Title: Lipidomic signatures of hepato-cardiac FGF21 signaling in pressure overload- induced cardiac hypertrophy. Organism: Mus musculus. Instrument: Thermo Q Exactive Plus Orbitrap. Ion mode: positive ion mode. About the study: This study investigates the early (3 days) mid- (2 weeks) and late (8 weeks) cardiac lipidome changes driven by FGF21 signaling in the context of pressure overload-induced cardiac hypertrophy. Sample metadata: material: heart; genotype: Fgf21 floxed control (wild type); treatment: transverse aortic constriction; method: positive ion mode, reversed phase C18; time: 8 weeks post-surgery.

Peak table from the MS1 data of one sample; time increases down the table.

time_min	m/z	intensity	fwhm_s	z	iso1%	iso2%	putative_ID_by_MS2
10.61	728.5600	1.5e7	13	1	42	10
10.61	754.5759	1.6e6	15	1	43	-
10.64	758.5709	1.7e6	13	1	50	-
10.67	788.6170	2.2e8	17	1	49	13	PC 36:1, C44H86NO8P [M+H]+
10.67	785.6552	2.3e7	13	1	46	11	SM 40:2;O2, C45H89N2O6P [M+H]+
10.67	184.0736	6.1e6	17	-	-	-
10.71	810.5996	2.7e6	32	1	47	-	C44H86NNaO8P+
10.74	790.5762	2.3e6	13	1	49	-	C46H81NO7P+
10.80	796.5860	4.5e6	13	1	47	-
10.86	820.5861	4.8e6	13	1	52	13	PE 42:6, C47H82NO8P [M+H]+
10.96	235.1918	2.5e6	35	-	-	-
10.99	838.6335	2.4e6	17	1	51	-
11.08	815.6367	4.0e6	24	-	-	-
11.08	720.5549	1.6e6	13	1	39	-
11.17	814.6334	8.3e6	21	-	-	-	PC 38:2, C46H88NO8P [M+H]+
11.33	235.1918	2.5e6	15	-	-	-
11.33	636.5571	1.5e6	11	-	-	-
11.42	746.5706	1.0e7	15	1	48	12
11.48	264.2182	2.3e6	62	-	-	-
11.73	235.1918	2.5e6	11	-	-	-
11.73	796.5863	1.4e6	13	1	53	-
11.76	264.2182	2.3e6	47	-	-	-
11.76	799.6699	1.7e6	19	1	49	-	SM 41:2;O2, C46H91N2O6P [M+H]+
11.79	773.6543	1.1e7	17	1	50	11	SM 39:1;O2, C44H89N2O6P [M+H]+
11.82	235.1918	2.8e6	32	-	-	-
12.29	804.5913	1.6e7	15	1	50	14	C47H83NO7P+
12.29	802.6333	2.1e6	24	1	49	-	PC 37:1, C45H88NO8P [M+H]+
12.29	780.5913	1.6e6	17	1	48	-
12.35	799.6699	4.8e6	17	1	50	14	SM 41:2;O2, C46H91N2O6P [M+H]+
12.54	264.2181	2.1e6	9	-	-	-
12.75	235.1918	2.7e6	43	-	-	-
13.06	730.5758	1.9e6	9	-	-	-
13.09	835.6676	1.7e6	7	-	-	-
13.12	813.6851	1.4e8	7	1	51	13	SM 42:2;O2, C47H93N2O6P [M+H]+
13.12	780.5918	8.1e6	7	-	-	-
13.16	787.6698	2.0e8	9	1	51	12
13.16	184.0736	1.1e7	7	-	-	-
13.16	806.6076	1.6e6	7	-	-	-
13.19	809.6520	1.8e6	9	-	-	-
13.22	368.4252	5.3e6	35	1	27	-
13.22	790.6335	4.7e6	8	1	47	-	C44H89NO8P+
13.22	264.2182	2.5e6	48	-	-	-
13.22	701.6202	2.5e6	15	1	49	-
13.22	681.6515	2.3e6	17	1	42	-
13.22	816.7198	1.9e6	15	1	62	-
13.22	800.7255	1.4e6	37	1	73	-
13.25	816.6490	1.3e7	9	1	47	13	PC 38:1, C46H90NO8P [M+H]+
13.25	756.5914	6.3e6	6	-	-	-
13.25	174.1491	1.6e6	620	-	-	-
13.46	789.6864	3.4e6	7	-	-	-
13.46	698.2561	2.3e6	11	1	61	40
13.46	842.6649	1.7e6	9	-	-	-
13.49	827.7013	2.0e6	9	-	-	-
13.52	801.6858	6.8e7	7	1	49	12
13.52	184.0737	2.7e6	7	-	-	-
13.52	823.6678	2.3e6	7	-	-	-
13.68	235.1918	3.7e6	42	-	-	-
13.68	778.5548	3.5e6	53	1	56	-
13.71	264.2182	2.8e6	29	-	-	-
13.77	235.1918	3.7e6	22	-	-	-
13.83	815.7013	6.0e7	7	1	53	14	SM 42:1;O2, C47H95N2O6P [M+H]+
13.83	184.0736	2.3e6	7	-	-	-
13.83	837.6833	2.1e6	9	-	-	-
13.92	630.6194	3.0e6	9	-	-	-	Cer 42:2;O2, C42H81NO3 [M+H-H2O]+
13.95	772.2750	3.9e6	7	1	70	49
14.10	829.7171	1.7e6	9	-	-	-
14.19	177.1238	2.4e6	69	-	-	-
14.25	235.1918	4.5e6	20	1	12	-
14.34	846.2940	3.6e6	14	1	77	59
14.61	795.6300	2.6e8	5	-	-	-
14.61	812.6561	2.6e8	5	1	57	16
14.61	854.7035	9.7e7	5	-	-	-
14.61	235.1918	5.4e6	16	-	-	-
14.61	252.2182	4.7e6	512	-	-	-
14.70	647.5047	3.2e6	9	-	-	-
14.84	599.5047	3.8e7	7	1	44	-
14.84	1467.0080	7.3e6	6	1	89	-
14.84	1449.9814	7.2e6	6	1	83	-
14.88	235.1918	4.0e6	14	-	-	-
14.94	994.3319	1.9e6	9	-	-	-
14.94	996.3309	1.5e6	9	-	-	-
15.05	994.7864	3.1e6	18	-	-	-
15.15	944.7716	2.3e7	6	-	-	-	TG 58:10, C61H98O6 [M+NH4]+
15.21	968.7715	6.6e6	9	-	-	-
15.21	235.1918	4.9e6	22	-	-	-
15.21	970.7874	3.3e6	11	-	-	-
15.27	177.1237	2.4e6	77	-	-	-
15.30	920.7714	1.4e7	7	1	64	-
15.30	946.7867	7.5e6	9	-	-	-
15.30	162.1125	1.4e6	13	-	-	-
15.33	971.7907	2.3e6	11	-	-	-
15.39	870.7559	1.2e7	7	1	61	-	TG 52:5, C55H96O6 [M+NH4]+
15.42	920.7713	3.1e7	5	1	65	-
15.42	235.1917	5.1e6	11	-	-	-
15.42	264.2182	4.6e6	104	-	-	-
15.42	229.1741	2.4e6	205	-	-	-
15.45	946.7870	2.3e7	5	1	67	-
15.45	988.8342	6.9e6	5	-	-	-
15.45	972.8023	2.1e6	20	-	-	-
15.48	162.1123	1.4e6	11	-	-	-
15.56	922.7871	1.9e7	7	1	65	-
15.56	948.7996	8.7e6	12	1	71	-
15.56	896.7714	8.4e6	12	1	69	-	TG 54:6, C57H98O6 [M+NH4]+
15.56	964.8334	6.7e6	18	1	60	-
15.56	1020.8590	5.7e6	16	1	73	-
15.62	704.5166	2.7e6	360	-	-	-
15.65	872.7716	1.3e8	7	1	60	-
15.65	203.1545	9.3e7	359	-	-	-	C13H19N2+
15.65	235.1918	5.1e6	20	1	17	-
15.65	221.1762	5.0e6	216	-	-	-	C12H21N4+
15.65	264.2182	4.4e6	16	-	-	-
15.65	214.1552	4.3e6	216	-	-	-
15.65	186.1239	4.0e6	66	-	-	-
15.65	252.1231	3.9e6	363	-	-	-
15.65	200.1397	2.6e6	88	-	-	-
15.65	484.3850	2.0e6	362	-	-	-
15.65	294.2290	1.8e6	321	-	-	-
15.65	816.7202	1.8e6	14	-	-	-
15.65	261.1235	1.4e6	301	-	-	-
15.68	922.7869	1.2e7	7	1	67	-
15.68	1022.8737	2.4e6	14	-	-	-
15.68	202.1189	1.4e6	84	-	-	-
15.71	948.8027	5.2e6	9	-	-	-
15.71	966.8500	2.4e6	5	1	76	-
15.80	950.8165	2.1e6	20	-	-	-
15.89	660.4903	2.8e6	360	-	-	-
15.92	874.7873	8.0e7	5	-	-	-
15.92	926.8181	5.9e6	9	-	-	-	TG 56:5, C59H104O6 [M+NH4]+
15.92	235.1919	4.9e6	14	-	-	-
15.92	264.2183	3.8e6	48	-	-	-
15.92	528.4116	2.4e6	358	-	-	-
15.92	440.3586	1.6e6	319	-	-	-
16.16	792.5694	1.8e6	341	-	-	-
16.28	162.1126	1.5e6	78	-	-	-
17.05	162.1126	1.6e6	28	-	-	-
17.11	264.2183	3.6e6	57	-	-	-
17.34	162.1126	1.7e6	59	-	-	-
17.58	257.1860	3.3e6	352	-	-	-
17.78	221.1762	4.5e6	28	-	-	-	C12H21N4+
17.78	160.0759	1.4e6	362	-	-	-
17.81	156.1025	1.7e6	371	-	-	-
17.96	264.2183	3.3e6	23	-	-	-
17.96	198.1855	1.5e6	419	-	-	-
18.05	347.2919	3.6e6	301	-	-	-
18.20	259.2098	1.5e6	376	-	-	-
18.26	222.1679	1.3e6	23	-	-	-
18.35	221.1762	4.7e6	35	-	-	-
18.35	264.2182	3.4e6	9	-	-	-
18.41	244.1908	6.3e6	365	-	-	-
18.41	215.1837	1.7e6	326	-	-	-
18.46	293.2166	1.6e6	318	-	-	-
18.49	163.1312	1.4e6	328	-	-	-
18.53	174.1128	4.9e6	365	-	-	-
18.53	221.1762	4.5e6	18	-	-	-
18.53	543.3837	1.6e6	227	-	-	-
18.61	748.5429	2.3e6	358	-	-	-
18.64	306.2652	1.4e7	320	1	19	-
18.64	258.2064	9.2e6	426	-	-	-
18.64	293.2528	7.3e6	282	-	-	-
18.64	234.1855	4.9e6	348	-	-	-
18.64	616.4640	3.2e6	360	-	-	-	C30H66NO11+
18.64	572.4377	3.0e6	361	-	-	-	C28H62NO10+
18.64	296.2220	2.7e6	362	-	-	-
18.64	333.2762	2.5e6	261	-	-	-
18.64	199.1525	2.5e6	387	-	-	-
18.64	557.3992	2.2e6	242	-	-	-
18.64	236.1651	2.2e6	364	-	-	-
18.64	297.1809	1.8e6	361	-	-	-
18.64	159.1044	1.5e6	279	-	-	-
18.64	836.5956	1.5e6	358	-	-	-
18.67	225.1793	3.8e6	317	-	-	-
18.67	272.2220	2.9e6	415	-	-	-
18.76	224.1759	2.6e7	359	-	-	-
18.76	162.1279	1.1e7	365	-	-	-	C11H16N+
18.76	177.1467	2.9e6	348	-	-	-
18.76	296.2332	1.6e6	337	-	-	-
18.79	239.1948	2.1e6	366	-	-	-
18.79	277.2275	1.8e6	368	-	-	-
18.82	224.1648	1.8e6	388	-	-	-
18.91	176.1437	2.2e7	352	-	-	-	C12H18N+
18.91	292.2133	9.6e6	364	-	-	-
18.91	184.1697	7.1e6	637	-	-	-
18.91	220.1699	4.3e6	350	-	-	-	C14H22NO+
18.91	332.2809	3.6e6	256	-	-	-
18.91	311.1965	1.7e6	347	-	-	-
18.94	292.2495	4.1e7	286	-	-	-
18.94	237.1600	2.5e7	361	1	13	-	C13H21N2O2+
18.94	270.2176	1.3e7	344	1	15	17
18.94	261.1962	1.0e7	241	-	-	-	C16H25N2O+
18.94	284.2333	1.0e7	310	1	16	-
18.94	283.2492	5.9e6	310	-	-	-
18.94	263.2119	5.1e6	354	-	-	-
18.94	206.1542	4.4e6	350	-	-	-
18.94	306.2289	4.0e6	333	-	-	-
18.94	253.1548	3.4e6	309	-	-	-
18.94	235.1444	3.1e6	359	-	-	-
18.94	258.1814	2.9e6	92	-	-	-
18.94	298.2489	2.6e6	234	-	-	-
18.94	297.2173	2.5e6	312	-	-	-
18.94	267.1704	2.4e6	319	-	-	-
